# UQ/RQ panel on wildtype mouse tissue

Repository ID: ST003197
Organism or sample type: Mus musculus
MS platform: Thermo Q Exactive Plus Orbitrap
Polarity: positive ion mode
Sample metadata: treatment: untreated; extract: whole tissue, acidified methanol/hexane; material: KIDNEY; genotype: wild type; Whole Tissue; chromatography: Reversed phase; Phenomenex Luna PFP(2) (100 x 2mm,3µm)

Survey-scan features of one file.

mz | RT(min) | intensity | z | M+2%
900.577 | 10.43 | 4.1e4 | - | -
840.446 | 10.43 | 4.0e4 | - | -
848.456 | 10.43 | 3.1e4 | - | -
822.447 | 10.44 | 2.4e4 | - | -
906.606 | 10.44 | 3.7e4 | - | -
721.581 | 10.44 | 2.1e4 | - | -
762.612 | 10.44 | 3.6e4 | - | -
858.516 | 10.44 | 2.7e4 | - | -
748.247 | 10.44 | 2.3e4 | - | -
795.597 | 10.45 | 4.3e4 | - | -
766.250 | 10.45 | 4.0e4 | - | -
821.463 | 10.45 | 2.2e4 | - | -
885.555 | 10.45 | 3.0e4 | - | -
882.500 | 10.45 | 2.2e4 | - | -
867.458 | 10.45 | 3.1e4 | 1 | -
841.438 | 10.45 | 2.6e4 | - | -
807.449 | 10.45 | 1.9e4 | - | -
803.470 | 10.46 | 2.6e4 | - | -
766.307 | 10.46 | 4.0e4 | - | -
884.543 | 10.46 | 2.6e4 | - | -
862.443 | 10.46 | 1.8e4 | - | -
790.417 | 10.46 | 2.4e4 | - | -
767.255 | 10.46 | 2.1e4 | - | -
906.632 | 10.47 | 4.1e4 | - | -
779.592 | 10.47 | 3.1e4 | - | -
858.524 | 10.47 | 2.8e4 | - | -
781.556 | 10.48 | 3.3e4 | - | -
902.597 | 10.48 | 3.1e4 | - | -
867.469 | 10.48 | 3.0e4 | - | -
848.457 | 10.48 | 3.1e4 | - | -
851.493 | 10.48 | 2.3e4 | - | -
802.446 | 10.48 | 4.0e4 | - | -
720.578 | 10.48 | 3.9e4 | - | -
912.584 | 10.48 | 2.6e4 | - | -
882.500 | 10.48 | 2.1e4 | - | -
902.568 | 10.49 | 3.2e4 | - | -
912.565 | 10.49 | 1.9e4 | 1 | -
757.556 | 10.49 | 3.4e4 | - | -
874.485 | 10.49 | 2.7e4 | - | -
822.459 | 10.49 | 2.4e4 | - | -
799.669 | 10.49 | 2.0e4 | - | -
906.601 | 10.50 | 4.2e4 | - | -
766.828 | 10.50 | 3.7e4 | - | -
864.433 | 10.50 | 2.7e4 | - | -
607.507 | 10.50 | 7.1e4 | - | -
802.443 | 10.50 | 3.9e4 | - | -
896.475 | 10.50 | 1.9e4 | - | -
747.602 | 10.51 | 4.5e4 | - | -
900.554 | 10.51 | 2.9e4 | - | -
766.770 | 10.51 | 2.6e4 | - | -
874.475 | 10.52 | 2.7e4 | - | -
865.453 | 10.52 | 1.9e4 | - | -
795.599 | 10.52 | 4.7e4 | - | -
608.513 | 10.52 | 3.6e4 | - | -
706.574 | 10.53 | 2.3e4 | - | -
841.447 | 10.53 | 2.4e4 | - | -
901.558 | 10.54 | 2.1e4 | - | -
839.559 | 10.54 | 2.6e4 | - | -
767.253 | 10.54 | 1.9e4 | - | -
781.562 | 10.55 | 3.5e4 | - | -
830.581 | 10.55 | 4.2e4 | - | -
779.582 | 10.55 | 3.2e4 | - | -
805.543 | 10.55 | 2.2e4 | - | -
779.564 | 10.55 | 2.7e4 | - | -
954.793 | 10.55 | 2.0e4 | - | -
864.450 | 10.55 | 1.9e4 | - | -
902.567 | 10.56 | 2.7e4 | - | -
748.808 | 10.56 | 2.0e4 | - | -
781.563 | 10.56 | 4.0e4 | - | -
747.584 | 10.56 | 3.7e4 | - | -
877.552 | 10.56 | 2.2e4 | - | -
824.448 | 10.57 | 3.0e4 | - | -
902.593 | 10.57 | 3.0e4 | - | -
817.568 | 10.57 | 3.5e4 | - | -
882.500 | 10.57 | 2.3e4 | - | -
906.602 | 10.58 | 3.6e4 | - | -
856.563 | 10.58 | 2.3e4 | - | -
830.556 | 10.58 | 4.1e4 | - | -
634.446 | 10.58 | 1.8e4 | - | -
867.466 | 10.58 | 2.5e4 | - | -
900.554 | 10.59 | 3.3e4 | - | -
906.627 | 10.60 | 4.4e4 | - | -
848.449 | 10.60 | 2.4e4 | - | -
848.462 | 10.60 | 2.6e4 | - | -
910.556 | 10.61 | 2.6e4 | - | -
748.808 | 10.61 | 1.9e4 | - | -
858.512 | 10.61 | 3.5e4 | - | -
730.570 | 10.61 | 2.5e4 | - | -
747.595 | 10.62 | 3.9e4 | - | -
798.538 | 10.62 | 3.6e4 | - | -
876.564 | 10.62 | 3.2e4 | - | -
747.602 | 10.63 | 3.8e4 | - | -
822.609 | 10.63 | 2.1e4 | - | -
910.552 | 10.63 | 2.5e4 | - | -
848.463 | 10.63 | 2.5e4 | - | -
856.563 | 10.63 | 1.9e4 | - | -
730.564 | 10.63 | 2.2e4 | - | -
903.572 | 10.64 | 1.8e4 | - | -
803.466 | 10.64 | 2.0e4 | - | -
900.554 | 10.64 | 3.3e4 | - | -
